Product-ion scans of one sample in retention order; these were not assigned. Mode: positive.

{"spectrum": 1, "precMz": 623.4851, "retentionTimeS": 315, "productMz": [623.4937, 605.4774, 293.2124, 367.2446, 313.2739, 588.4695, 466.3716, 563.2987, 606.4363, 195.0350, 563.2831, 510.1990, 506.3763, 371.0565, 337.1789, 511.2047, 465.3623], "i": [999, 970, 310, 188, 162, 130, 72, 71, 66, 65, 64, 60, 60, 52, 49, 45, 43]}

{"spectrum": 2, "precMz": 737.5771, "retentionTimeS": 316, "productMz": [737.5704, 540.4693, 184.0721, 664.4659, 543.3994, 719.5415, 723.5200, 719.5169, 565.4018], "i": [999, 483, 169, 115, 64, 50, 46, 46, 24]}

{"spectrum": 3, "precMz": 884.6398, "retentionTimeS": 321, "productMz": [884.6381, 699.5324, 866.6625, 866.5933, 663.4888, 690.5637, 615.5247, 689.4647, 824.5764, 517.4221, 293.2127, 602.5139, 539.3961, 523.4037, 277.2162, 283.0196, 453.3379, 59.0665, 654.5536, 491.3693, 690.5021, 689.5610], "i": [999, 117, 24, 24, 23, 17, 17, 14, 12, 12, 11, 10, 10, 9, 9, 9, 9, 8, 8, 8, 7, 7]}

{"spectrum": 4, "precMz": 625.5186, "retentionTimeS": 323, "productMz": [625.5173, 195.0356, 339.2885, 116.9687, 203.1788, 393.3008, 431.3518, 265.2527], "i": [999, 201, 136, 18, 10, 10, 9, 8]}

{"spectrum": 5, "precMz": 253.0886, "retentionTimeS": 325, "productMz": [195.0358, 116.9680, 59.0634, 253.0873, 134.9791], "i": [999, 770, 417, 85, 66]}

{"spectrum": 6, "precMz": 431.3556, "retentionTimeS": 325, "productMz": [166.0937, 165.0908, 167.0955, 167.0696, 237.0828, 195.0354, 164.1152, 163.1109, 413.3677, 403.3491, 206.1258, 205.1218, 177.0908, 192.1086, 178.0941, 150.0987, 191.1055, 220.1402, 149.0955, 207.1281, 151.0746, 179.0986], "i": [999, 980, 536, 366, 332, 236, 196, 183, 167, 163, 160, 156, 155, 147, 130, 121, 118, 116, 115, 103, 92, 90]}

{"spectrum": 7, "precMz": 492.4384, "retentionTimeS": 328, "productMz": [429.3695, 492.4430, 447.3420, 429.4001, 67.0582, 400.3272, 109.1014, 155.1044, 165.0938, 119.0839, 109.1089, 85.1042, 109.1184], "i": [999, 779, 248, 121, 120, 117, 102, 95, 75, 64, 61, 54, 41]}

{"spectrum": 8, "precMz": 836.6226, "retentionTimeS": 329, "productMz": [651.5344, 836.6181, 491.3708], "i": [999, 657, 60]}

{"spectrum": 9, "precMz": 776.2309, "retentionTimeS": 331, "productMz": [776.2326, 371.1019, 355.0697, 445.1205, 429.0894, 281.0502, 341.0171, 741.1941, 503.1065, 266.9976, 519.1408, 297.0820, 223.0634, 603.5325, 389.1142, 415.0362, 207.0306], "i": [999, 385, 361, 254, 196, 165, 145, 138, 130, 66, 65, 57, 51, 41, 29, 28, 19]}

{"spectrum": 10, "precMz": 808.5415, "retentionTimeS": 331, "productMz": [623.5031, 625.5193, 184.0731, 361.2737, 207.9975, 448.2815, 790.5798, 599.5009, 601.5221, 721.4736, 502.2905, 533.4193, 583.5101, 337.2718, 773.5992, 773.5592, 339.2877, 739.5488, 531.4075, 791.5803, 615.5047, 262.0509], "i": [999, 416, 272, 171, 150, 149, 115, 100, 94, 68, 68, 59, 58, 58, 56, 56, 53, 50, 50, 49, 48, 44]}

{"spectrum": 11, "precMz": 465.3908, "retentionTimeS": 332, "productMz": [465.3944, 448.3840, 447.3735, 155.1460, 448.3593, 430.3564, 293.2087, 195.0344, 166.1090, 67.0551, 166.0635, 165.1595, 95.0847, 119.1053], "i": [999, 255, 75, 44, 43, 42, 39, 28, 26, 21, 13, 13, 12, 11]}

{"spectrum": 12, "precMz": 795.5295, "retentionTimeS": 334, "productMz": [795.5274, 778.5801, 778.5296, 777.5715, 760.5685, 626.5161, 195.0033, 522.3493, 737.5408, 707.4449, 623.5017, 590.4744, 583.5074, 601.5244, 341.3005, 662.5086, 654.5488, 484.3627, 538.2982, 277.2141, 572.4893, 759.5527], "i": [999, 200, 141, 132, 58, 49, 38, 35, 34, 31, 29, 28, 27, 26, 24, 20, 20, 20, 20, 17, 17, 17]}

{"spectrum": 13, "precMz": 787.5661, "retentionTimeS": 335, "productMz": [602.5229, 601.5197], "i": [999, 144]}

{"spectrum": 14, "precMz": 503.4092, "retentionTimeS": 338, "productMz": [503.4095, 431.3496, 461.4074, 425.3438, 443.3582, 443.3421, 401.3329, 473.4160, 401.3491, 419.3545, 191.1228, 431.3901, 415.3560, 151.0749, 167.0691, 191.1067, 205.1181, 201.1329, 165.0921, 225.1114, 486.3579, 195.0982], "i": [999, 391, 206, 171, 156, 153, 140, 133, 131, 130, 96, 90, 89, 64, 62, 60, 50, 49, 45, 39, 38, 36]}

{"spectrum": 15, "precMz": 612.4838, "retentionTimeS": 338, "productMz": [491.3741, 463.3784, 445.3684, 473.3584, 167.0694, 177.0888, 470.3570, 417.3739, 339.2189, 594.4422, 507.3989, 463.3627, 165.0895, 223.0989, 455.3555, 231.1397, 399.3498, 191.1043, 339.2945, 71.0891], "i": [999, 486, 360, 267, 152, 131, 105, 99, 89, 79, 73, 67, 62, 60, 52, 49, 49, 45, 45, 41]}

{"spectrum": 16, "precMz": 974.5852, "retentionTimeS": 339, "productMz": [780.5535, 974.5927, 184.0727], "i": [999, 348, 101]}

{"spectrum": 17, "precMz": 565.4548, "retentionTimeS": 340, "productMz": [371.0546, 565.4569, 489.3899, 195.0351, 59.0658, 329.0095, 116.9674, 159.0142, 429.3631, 192.8990, 547.4596, 311.0006, 59.0775], "i": [999, 500, 421, 238, 161, 118, 84, 77, 75, 70, 65, 54, 54]}

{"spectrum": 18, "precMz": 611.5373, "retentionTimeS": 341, "productMz": [611.5414, 576.4966, 469.3607, 492.4193, 469.3760, 422.3283, 327.1875, 593.4286, 195.0335, 81.0717, 123.1126, 111.1207], "i": [999, 185, 65, 57, 56, 53, 46, 42, 36, 15, 10, 9]}

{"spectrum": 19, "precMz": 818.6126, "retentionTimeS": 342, "productMz": [818.6041, 521.3480, 629.4788, 491.3742, 293.2118, 783.5803, 801.5955, 800.5955, 759.4404, 601.5211, 184.0733, 629.5336, 625.5174, 767.5763, 365.3033, 635.4305, 339.2905, 489.3529, 503.3506, 603.4584, 633.5757, 772.5061], "i": [999, 262, 191, 186, 101, 85, 66, 49, 42, 36, 22, 21, 19, 18, 15, 14, 14, 12, 11, 11, 11, 11]}

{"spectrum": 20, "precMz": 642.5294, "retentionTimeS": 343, "productMz": [507.4050, 467.3751, 313.2749, 642.5328, 591.4984, 573.4876, 335.2575, 261.2213, 589.4829, 351.2533, 624.5182, 277.2169, 243.2132, 239.2393, 149.1329], "i": [999, 934, 602, 552, 487, 288, 283, 202, 165, 159, 85, 75, 68, 56, 44]}

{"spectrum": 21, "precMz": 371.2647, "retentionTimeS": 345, "productMz": [371.2618, 162.9466, 362.2624, 195.0364, 222.0166, 329.0036, 264.2736, 136.9318, 118.9236, 162.9601, 116.9691, 266.9957], "i": [999, 390, 349, 299, 239, 166, 112, 107, 100, 58, 48, 37]}

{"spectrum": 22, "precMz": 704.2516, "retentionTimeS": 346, "productMz": [184.0732, 125.0000], "i": [999, 57]}

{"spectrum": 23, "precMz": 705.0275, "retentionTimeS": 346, "productMz": [184.0735, 185.0758, 125.0001], "i": [999, 194, 50]}

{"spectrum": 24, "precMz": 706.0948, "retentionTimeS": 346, "productMz": [184.0732, 185.0760, 186.0767, 125.0005], "i": [999, 318, 120, 60]}

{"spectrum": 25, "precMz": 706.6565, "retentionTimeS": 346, "productMz": [184.0732, 185.0759, 186.0776, 187.0806, 688.5773], "i": [999, 455, 383, 53, 42]}

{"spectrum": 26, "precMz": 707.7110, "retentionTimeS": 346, "productMz": [184.0730, 186.0772, 185.0760, 187.0802, 689.5830], "i": [999, 636, 544, 159, 60]}

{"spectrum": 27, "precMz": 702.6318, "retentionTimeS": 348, "productMz": [184.0732, 576.5071, 685.5620], "i": [999, 790, 54]}

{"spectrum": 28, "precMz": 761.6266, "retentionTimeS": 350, "productMz": [703.5734, 576.5068, 184.0725, 575.5065, 505.3506], "i": [999, 699, 343, 78, 71]}

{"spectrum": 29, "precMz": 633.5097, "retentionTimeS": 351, "productMz": [633.5075, 615.4974, 351.2562, 339.2900, 493.3869, 277.2144, 533.4199, 627.5297, 353.2719, 341.3051, 405.2674], "i": [999, 695, 169, 157, 87, 57, 48, 39, 34, 33, 31]}

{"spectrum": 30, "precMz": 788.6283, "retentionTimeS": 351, "productMz": [603.5344, 647.5044, 788.6263, 184.0733], "i": [999, 924, 665, 191]}

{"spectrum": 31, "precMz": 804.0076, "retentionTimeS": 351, "productMz": [745.5631, 184.0742, 785.5866, 603.5367, 786.6223, 782.5646, 783.5513, 589.4719, 745.4641, 521.3646, 493.3909, 467.3977, 647.5214, 630.5508, 615.5024, 339.2912, 784.5786, 743.5780, 647.5009, 631.4667, 603.4757, 521.3979], "i": [999, 861, 845, 801, 398, 397, 373, 301, 182, 172, 148, 144, 135, 134, 132, 123, 112, 109, 102, 100, 98, 91]}

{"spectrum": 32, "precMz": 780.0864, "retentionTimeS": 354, "productMz": [184.0721, 761.6025, 591.5093, 465.3507, 345.2229], "i": [999, 280, 219, 146, 84]}

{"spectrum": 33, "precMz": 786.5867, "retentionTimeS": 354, "productMz": [786.5850, 601.5187, 184.0733, 782.5640, 185.0754, 186.0789], "i": [999, 563, 174, 46, 37, 28]}

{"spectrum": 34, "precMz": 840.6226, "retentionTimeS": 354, "productMz": [782.5699, 840.6151, 655.5573, 184.0730, 822.5941], "i": [999, 759, 189, 172, 62]}

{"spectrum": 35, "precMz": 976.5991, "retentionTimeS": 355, "productMz": [782.5685, 976.6057, 184.0731], "i": [999, 354, 115]}

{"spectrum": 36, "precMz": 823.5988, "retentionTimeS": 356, "productMz": [628.5377, 627.5330, 341.3060, 805.6002, 342.3088, 624.5037], "i": [999, 433, 177, 123, 56, 45]}

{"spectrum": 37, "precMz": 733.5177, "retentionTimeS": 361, "productMz": [184.0736, 185.0761, 731.2331], "i": [999, 247, 55]}

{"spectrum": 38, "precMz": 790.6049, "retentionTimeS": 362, "productMz": [605.5411, 732.5530, 604.5372, 649.5193, 603.5353, 184.0735], "i": [999, 371, 241, 186, 149, 72]}

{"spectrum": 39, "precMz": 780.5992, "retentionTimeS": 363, "productMz": [184.0735, 575.5031, 507.3295, 607.5538, 762.5867, 451.3447, 745.5844, 591.5435, 745.5513, 605.5410, 599.5038, 615.4954, 489.3239, 727.5518, 483.3348, 778.0925, 711.5583, 729.5504, 722.5555, 639.5659, 589.4837, 453.3514], "i": [999, 872, 193, 170, 129, 119, 104, 100, 96, 91, 86, 84, 79, 73, 67, 65, 62, 56, 52, 49, 47, 47]}

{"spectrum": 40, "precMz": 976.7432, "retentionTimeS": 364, "productMz": [976.7409, 782.5690, 184.0732, 613.4838, 907.7012, 923.6957, 958.7335, 941.7102, 631.4877, 629.4757], "i": [999, 501, 55, 45, 44, 44, 43, 33, 31, 26]}

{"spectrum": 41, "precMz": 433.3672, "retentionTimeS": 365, "productMz": [433.3698, 391.3568, 125.0597, 139.0744, 167.0669, 167.0862, 195.0389, 147.1260, 239.0962, 116.9657, 67.0595, 239.0013, 195.0329, 191.1416, 123.0788, 415.3534, 93.0715], "i": [999, 374, 290, 163, 108, 80, 55, 43, 41, 38, 29, 27, 25, 24, 20, 18, 17]}

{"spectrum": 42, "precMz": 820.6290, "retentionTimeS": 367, "productMz": [820.6225, 521.3472, 631.4968, 493.3895, 293.2112, 785.5969, 761.4520, 184.0725, 491.3738, 613.4843, 803.6000, 769.6005, 603.5343, 505.3531, 547.3627, 637.4656, 767.5814, 489.3531, 605.4807, 601.5092, 597.4892, 751.5845], "i": [999, 293, 229, 178, 119, 102, 97, 95, 90, 57, 54, 46, 36, 34, 28, 19, 18, 18, 17, 17, 14, 14]}

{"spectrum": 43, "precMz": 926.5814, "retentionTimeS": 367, "productMz": [732.5551, 184.0733, 908.6484, 908.7090], "i": [999, 129, 51, 45]}

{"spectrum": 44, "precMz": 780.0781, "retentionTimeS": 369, "productMz": [184.0732, 758.5681, 124.9999, 759.5708, 760.5711, 478.3332, 496.3367, 184.8563], "i": [999, 673, 211, 197, 93, 67, 64, 46]}

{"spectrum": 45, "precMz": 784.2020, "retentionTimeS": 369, "productMz": [184.0738, 185.0763, 782.5687, 125.0003], "i": [999, 156, 72, 64]}

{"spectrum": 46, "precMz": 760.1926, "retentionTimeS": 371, "productMz": [184.0738, 185.0764, 125.0005], "i": [999, 163, 57]}

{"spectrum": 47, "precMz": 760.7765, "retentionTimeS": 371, "productMz": [184.0738, 185.0761, 186.0778, 758.1679, 125.0003], "i": [999, 532, 279, 121, 71]}

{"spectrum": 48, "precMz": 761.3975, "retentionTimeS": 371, "productMz": [184.0735, 185.0763, 186.0777, 125.0002], "i": [999, 429, 252, 56]}

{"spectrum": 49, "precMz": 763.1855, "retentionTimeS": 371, "productMz": [184.0721, 186.0795, 185.0743, 761.5715, 187.0777, 125.0006, 185.0971], "i": [999, 483, 253, 214, 124, 58, 53]}

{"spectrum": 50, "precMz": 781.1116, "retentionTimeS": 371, "productMz": [597.4854, 184.0722, 721.4837, 721.4496, 575.5180, 146.9813, 761.5920, 721.5078, 618.5785, 575.5045, 125.0038, 722.4884], "i": [999, 654, 388, 259, 231, 214, 133, 129, 80, 77, 72, 43]}

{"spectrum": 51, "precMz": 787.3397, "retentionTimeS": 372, "productMz": [184.0724, 186.0794, 185.0772, 602.5133, 602.5383, 125.0053, 188.0944], "i": [999, 715, 521, 260, 173, 158, 97]}

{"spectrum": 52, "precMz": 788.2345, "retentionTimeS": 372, "productMz": [603.5361], "i": [999]}

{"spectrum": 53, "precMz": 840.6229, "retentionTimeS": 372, "productMz": [782.5698, 655.5585, 840.6163, 184.0736, 577.5194, 654.5519, 653.5488], "i": [999, 411, 279, 186, 77, 67, 48]}

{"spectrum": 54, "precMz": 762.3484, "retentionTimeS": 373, "productMz": [184.0727, 185.0749, 186.0780, 577.5148, 759.5844, 758.5719, 187.0803, 575.5146], "i": [999, 446, 405, 254, 106, 100, 50, 47]}

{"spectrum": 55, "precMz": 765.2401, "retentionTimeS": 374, "productMz": [624.5067, 623.5043], "i": [999, 836]}

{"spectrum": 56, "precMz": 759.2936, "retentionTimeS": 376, "productMz": [184.0735, 185.0762, 125.0007], "i": [999, 72, 62]}

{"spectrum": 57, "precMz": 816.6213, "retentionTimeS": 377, "productMz": [631.5556, 758.5686, 184.0735, 630.5546, 808.5821, 629.5527, 675.5435], "i": [999, 889, 347, 211, 182, 152, 43]}

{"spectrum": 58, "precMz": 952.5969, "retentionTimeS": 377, "productMz": [758.5691, 952.6046, 184.0732], "i": [999, 183, 123]}

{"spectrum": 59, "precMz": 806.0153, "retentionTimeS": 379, "productMz": [605.5461, 184.0733, 649.5156, 785.5936, 623.4929, 747.5639, 747.5851, 617.5106, 614.7829, 506.3559, 259.2016, 806.0132, 784.5956, 746.4709, 185.0728, 649.5497, 125.0003, 787.6035, 145.1022], "i": [999, 504, 443, 292, 217, 143, 143, 130, 129, 117, 112, 99, 97, 95, 95, 89, 78, 49, 42]}

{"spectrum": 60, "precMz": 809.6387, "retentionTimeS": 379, "productMz": [184.0739, 185.0762, 807.0188, 125.0005], "i": [999, 268, 103, 53]}

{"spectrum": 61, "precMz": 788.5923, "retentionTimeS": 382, "productMz": [603.5341, 788.5930, 184.0735, 784.5853, 185.0762], "i": [999, 858, 135, 83, 41]}

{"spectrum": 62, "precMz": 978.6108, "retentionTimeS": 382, "productMz": [784.5859, 978.6146, 184.0733], "i": [999, 240, 113]}

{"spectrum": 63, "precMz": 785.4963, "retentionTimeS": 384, "productMz": [184.0738, 185.0760, 783.0955, 125.0001], "i": [999, 271, 111, 50]}

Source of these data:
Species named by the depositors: Homo sapiens/Rattus norvegicus
Method: QTOF positive mode
Study: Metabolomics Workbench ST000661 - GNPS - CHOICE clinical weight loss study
